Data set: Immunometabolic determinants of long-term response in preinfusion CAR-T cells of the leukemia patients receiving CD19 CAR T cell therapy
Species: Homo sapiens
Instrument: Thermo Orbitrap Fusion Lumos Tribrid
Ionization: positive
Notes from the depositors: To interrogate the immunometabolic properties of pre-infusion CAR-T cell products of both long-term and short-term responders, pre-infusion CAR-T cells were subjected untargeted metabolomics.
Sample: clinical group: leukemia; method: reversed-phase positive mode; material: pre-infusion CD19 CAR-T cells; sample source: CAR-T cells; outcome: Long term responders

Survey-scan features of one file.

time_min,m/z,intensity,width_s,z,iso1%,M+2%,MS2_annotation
10.59,782.5686,2.0e6,3,1,50,-,
10.59,876.8002,1.8e6,4,-,-,-,TG 52:2; C55H102O6 [M+NH4]+
10.60,113.0708,2.4e6,3,-,-,-,C5H9N2O+
10.60,125.0901,2.1e6,3,-,-,-,
10.63,415.3419,1.7e6,4,1,24,-,C24H47O5+
10.64,455.3345,3.8e6,4,1,27,4,
10.66,122.0713,2.5e6,5,-,-,-,C6H8N3+
10.68,136.0617,1.8e6,6,-,-,-,C5H6N5+
10.73,122.0713,3.1e6,4,-,-,-,C6H8N3+
10.73,136.0868,2.2e6,11,-,-,-,
10.73,113.0708,2.1e6,9,-,-,-,C5H9N2O+
10.73,161.0821,2.0e6,18,-,-,-,C8H9N4+
10.74,124.0869,3.1e7,11,-,-,-,C6H10N3+
10.79,113.0708,1.8e6,2,-,-,-,C5H9N2O+
10.81,112.0868,2.2e6,8,-,-,-,
10.81,111.0916,1.8e6,2,-,-,-,C6H11N2+
10.85,621.3105,2.5e6,3,1,37,8,C33H51O7P2+
10.85,122.0713,2.2e6,5,-,-,-,C6H8N3+
10.85,136.0868,1.8e6,5,-,-,-,
10.86,628.1948,3.5e6,3,1,57,46,
10.86,113.0708,2.0e6,3,-,-,-,C5H9N2O+
10.90,113.0708,2.5e6,3,-,-,-,C5H9N2O+
10.95,416.3525,2.1e6,4,1,29,-,C27H46NO2+
10.95,685.4357,2.1e6,6,1,46,11,
10.98,553.3901,1.9e6,5,1,37,6,C30H58NaO5S+
10.98,531.4080,2.4e6,6,1,34,6,C30H59O5S+
10.98,136.0617,1.9e6,19,-,-,-,C5H6N5+
11.00,111.0915,1.8e6,4,-,-,-,C6H11N2+
11.01,310.3106,2.7e6,4,1,20,-,
11.02,680.4803,2.0e6,7,1,59,-,
11.04,663.4539,2.2e7,7,1,45,10,
11.04,736.5431,6.2e6,6,1,49,12,
11.04,758.5695,5.5e6,3,1,45,-,C42H81NO8P+
11.04,760.5843,5.4e6,3,1,48,12,
11.04,721.5073,2.7e6,7,1,45,10,
11.04,788.6157,2.6e6,3,1,49,14,PC 36:1; C44H86NO8P [M+H]+
11.04,782.5686,2.3e6,2,1,59,-,
11.04,786.6001,1.9e6,2,1,46,-,
11.04,808.5846,1.7e6,2,1,51,-,
11.08,112.0868,2.2e6,6,1,5,-,
11.08,111.0915,2.0e6,4,-,-,-,C6H11N2+
11.08,217.1196,1.8e6,5,-,-,-,
11.09,125.0902,1.7e6,10,-,-,-,
11.12,136.0617,2.0e6,5,-,-,-,
11.16,369.3516,2.5e6,8,1,29,5,C27H45+
11.21,113.0708,2.2e6,7,-,-,-,C5H9N2O+
11.21,125.0901,1.9e6,3,-,-,-,
11.27,122.0713,3.2e6,5,1,8,-,C6H8N3+
11.28,124.0869,4.5e7,6,1,7,-,C6H10N3+
11.28,163.0977,4.8e6,6,1,7,-,C8H11N4+
11.28,113.0708,3.5e6,2,1,7,-,C5H9N2O+
11.28,136.0868,2.9e6,4,-,-,-,C7H10N3+
11.28,161.0821,2.7e6,3,1,7,-,C8H9N4+
11.28,140.0817,2.6e6,6,-,-,-,C6H10N3O+
11.28,123.0792,2.5e6,5,1,9,15,
11.28,149.0822,2.5e6,16,-,-,-,C7H9N4+
11.28,202.1086,2.3e6,7,1,6,-,
11.28,175.0978,1.7e6,3,1,7,-,C9H11N4+
11.29,110.0712,3.9e6,6,-,-,-,C5H8N3+
11.30,122.0964,2.3e6,12,-,-,-,
11.30,136.0617,1.8e6,22,-,-,-,C5H6N5+
11.31,113.0708,2.4e6,2,-,-,-,C5H9N2O+
11.37,113.0708,1.9e6,3,-,-,-,C5H9N2O+
11.38,125.0901,2.4e6,4,-,-,-,
11.39,112.0868,1.9e6,5,-,-,-,
11.40,122.0713,2.5e6,9,-,-,-,C6H8N3+
11.40,113.0708,2.2e6,5,-,-,-,C5H9N2O+
11.53,124.0869,2.5e7,4,-,-,-,C6H10N3+
11.54,136.0617,1.9e6,5,-,-,-,
11.59,268.2456,6.6e6,5,1,16,4,
11.59,113.0708,2.1e6,5,-,-,-,C5H9N2O+
11.59,125.0901,2.0e6,11,-,-,-,
11.59,123.0792,1.9e6,4,-,-,-,
11.60,126.1025,1.9e6,10,1,9,-,
11.60,111.0916,1.9e6,5,1,8,-,C6H11N2+
11.60,112.0868,1.9e6,15,-,-,-,
11.61,702.2139,3.1e6,4,1,65,49,
11.68,122.0713,2.5e6,14,-,-,-,C6H8N3+
11.68,113.0708,2.4e6,4,-,-,-,C5H9N2O+
11.68,136.0868,1.8e6,14,-,-,-,C7H10N3+
11.71,122.0964,2.6e6,16,-,-,-,C8H12N+
11.71,110.0712,4.1e6,29,1,7,-,C5H8N3+
11.76,136.0617,2.0e6,5,-,-,-,C5H6N5+
11.81,122.0713,2.1e6,6,-,-,-,C6H8N3+
11.84,876.8002,5.1e6,9,1,59,24,TG 52:2; C55H102O6 [M+NH4]+
11.84,874.7855,4.6e6,9,1,60,-,
11.84,537.5358,1.8e6,11,1,36,8,
11.84,848.7702,1.8e6,9,1,53,-,TG 50:2; C53H98O6 [M+NH4]+
11.84,850.7846,1.7e6,9,1,46,15,
11.87,110.0712,2.7e6,4,-,-,-,C5H8N3+
11.87,113.0708,1.9e6,6,-,-,-,C5H9N2O+
11.90,136.0616,2.2e6,7,-,-,-,C5H6N5+
11.95,760.5846,4.6e7,6,1,45,14,PC 34:1; C42H82NO8P [M+H]+
11.95,758.5700,4.6e7,6,1,46,-,C42H81NO8P+
11.95,788.6159,2.3e7,6,1,48,13,PC 36:1; C44H86NO8P [M+H]+
11.95,782.5686,2.0e7,6,1,48,-,C42H82NNaO8P+
11.95,786.6003,1.6e7,6,1,49,-,C44H85NO8P+
11.95,784.5843,1.5e7,6,1,52,-,
11.95,808.5845,1.4e7,6,1,49,-,
11.95,734.5699,9.5e6,7,1,45,10,
11.95,810.5974,6.6e6,6,1,40,21,
11.95,806.5683,4.7e6,6,1,54,-,C46H80NO8P [M+H]+
11.95,814.6321,4.4e6,6,1,54,19,C46H88NO8P [M+H]+
11.95,834.6000,4.0e6,6,1,50,-,C48H85NO8P+
11.95,756.5533,3.6e6,6,1,41,-,
11.95,746.6068,3.5e6,6,1,46,13,
11.95,832.5840,2.5e6,6,1,57,-,C48H82NO8P [M+H]+
11.95,577.5193,2.3e6,10,1,41,12,C37H69O4+
11.95,804.5517,2.2e6,5,1,54,-,
11.95,718.5751,1.8e6,7,1,45,-,
11.96,780.5520,7.5e6,6,1,46,-,C42H80NO8P [M+Na]+
11.96,815.6999,7.4e6,4,1,51,14,C47H95N2O6P [M+H]+
11.96,703.5753,5.1e6,6,1,41,14,
11.96,813.6844,3.2e6,4,1,52,-,
11.96,629.5506,2.9e6,4,1,45,13,
11.96,830.5677,2.3e6,6,1,63,-,
11.96,614.6434,1.9e6,5,-,-,-,
11.96,911.5615,1.7e6,4,1,55,27,
11.97,837.6816,2.0e6,4,1,52,18,
11.98,202.2165,1.5e7,3,1,6,-,C12H28NO+
11.98,226.9516,1.4e7,3,1,3,-,
11.98,122.0964,1.2e7,3,1,9,-,C8H12N+
11.98,362.9265,3.4e6,4,-,-,-,
11.98,158.9640,2.3e6,4,-,-,-,
11.99,430.9139,3.6e6,3,1,7,-,
11.99,217.1196,2.6e6,3,-,-,-,
11.99,498.9016,1.9e6,3,-,-,-,
12.00,118.0862,2.6e7,4,1,5,-,
12.02,124.0869,1.4e7,2,-,-,-,C6H10N3+
12.02,111.0916,1.9e6,6,-,-,-,
12.03,338.3420,2.4e6,5,1,22,-,
12.04,151.0353,3.5e6,3,1,11,14,
12.04,123.0403,2.0e6,2,1,12,-,
12.05,125.9862,1.3e7,3,1,3,-,
12.05,139.9878,1.2e7,3,1,4,36,
12.05,167.0127,9.7e6,3,1,5,-,
12.05,111.0201,9.0e6,3,-,-,-,
12.05,184.9857,5.9e6,4,1,4,37,
12.05,102.0338,4.5e6,4,-,-,-,
12.05,255.9442,3.8e6,3,-,-,-,
12.05,112.0178,3.6e6,3,-,-,-,
12.05,273.9170,3.0e6,3,-,-,-,
12.05,100.5099,2.4e6,3,-,-,-,
12.05,143.9968,2.3e6,3,-,-,-,
12.05,136.0617,1.7e6,2,-,-,-,
12.09,158.9613,2.5e6,2,-,-,-,
12.10,268.2456,4.4e6,12,1,17,-,
12.11,124.0868,1.2e8,4,1,7,-,C6H10N3+
12.14,140.0817,6.1e6,5,1,6,-,C6H10N3O+
12.14,179.0928,2.9e6,5,1,9,-,C8H11N4O+
12.14,197.1033,2.1e6,5,1,9,-,C8H13N4O2+
12.14,113.0708,1.9e6,3,1,6,-,C5H9N2O+
12.38,124.0869,1.1e7,9,1,7,-,C6H10N3+
12.39,140.0818,4.4e6,7,1,7,-,C6H10N3O+
12.67,113.9636,2.6e6,76,-,-,-,
12.89,158.9613,4.9e6,144,-,-,-,
13.26,241.1984,2.0e6,163,-,-,-,
13.35,124.0523,1.8e6,14,-,-,-,
13.37,118.0862,2.2e6,55,-,-,-,
13.42,131.1178,2.1e6,84,1,8,-,C6H15N2O+
13.50,124.0523,1.8e6,7,-,-,-,
13.57,124.0523,2.0e6,5,-,-,-,
13.72,124.0523,2.1e6,11,-,-,-,
13.72,131.1178,2.0e6,13,-,-,-,C6H15N2O+
13.79,123.0553,1.8e6,6,-,-,-,
13.80,269.2486,2.1e6,103,1,8,-,
13.85,141.9586,3.2e6,60,-,-,-,
13.85,124.0523,2.2e6,9,-,-,-,
13.85,123.0553,1.7e6,11,-,-,-,
13.92,268.2456,1.2e7,107,-,-,-,
13.98,141.9586,3.0e6,47,-,-,-,
14.01,136.0617,5.6e6,161,-,-,-,Adenine; C5H5N5 [M+H]+
14.02,131.1178,2.1e6,11,-,-,-,
14.04,124.0523,2.0e6,5,-,-,-,
14.07,123.0553,1.9e6,11,-,-,-,
14.07,445.1201,1.8e6,106,-,-,-,
14.10,131.1178,2.0e6,11,-,-,-,C6H15N2O+
14.18,124.0523,2.2e6,9,-,-,-,
14.21,123.0553,1.9e6,4,-,-,-,
14.25,131.1178,2.0e6,4,-,-,-,C6H15N2O+
14.29,124.0523,2.1e6,6,-,-,-,
14.29,123.0553,1.8e6,3,-,-,-,
14.32,131.1178,1.8e6,5,-,-,-,C6H15N2O+
14.35,123.0553,1.8e6,7,-,-,-,
14.36,124.0523,2.0e6,4,-,-,-,
14.37,245.2296,2.5e6,65,-,-,-,
14.38,471.4411,3.5e6,71,1,38,-,
14.42,131.1178,1.8e6,4,-,-,-,
14.49,118.0862,2.2e6,61,-,-,-,
14.50,131.1178,2.0e6,5,-,-,-,C6H15N2O+
14.50,159.1127,1.8e6,158,-,-,-,
14.61,131.1178,2.1e6,9,-,-,-,C6H15N2O+
14.68,123.0553,2.0e6,21,1,8,-,
14.69,124.0523,2.3e6,19,-,-,-,
14.72,131.1178,2.2e6,11,-,-,-,C6H15N2O+
14.73,374.0988,2.1e6,80,-,-,-,
14.74,357.0673,2.8e6,80,-,-,-,
14.77,124.0523,2.2e6,5,-,-,-,
14.82,141.9586,2.6e6,9,-,-,-,
14.85,223.0638,7.4e6,71,1,3,-,
14.85,297.0826,4.2e6,76,1,19,13,
14.86,371.1014,4.8e7,86,1,34,18,
14.86,355.0700,1.6e7,80,1,31,-,
14.86,299.0619,2.8e6,71,-,-,-,
14.87,124.0523,2.1e6,4,-,-,-,
14.89,118.0862,2.0e6,17,-,-,-,
14.89,131.1178,1.9e6,3,-,-,-,
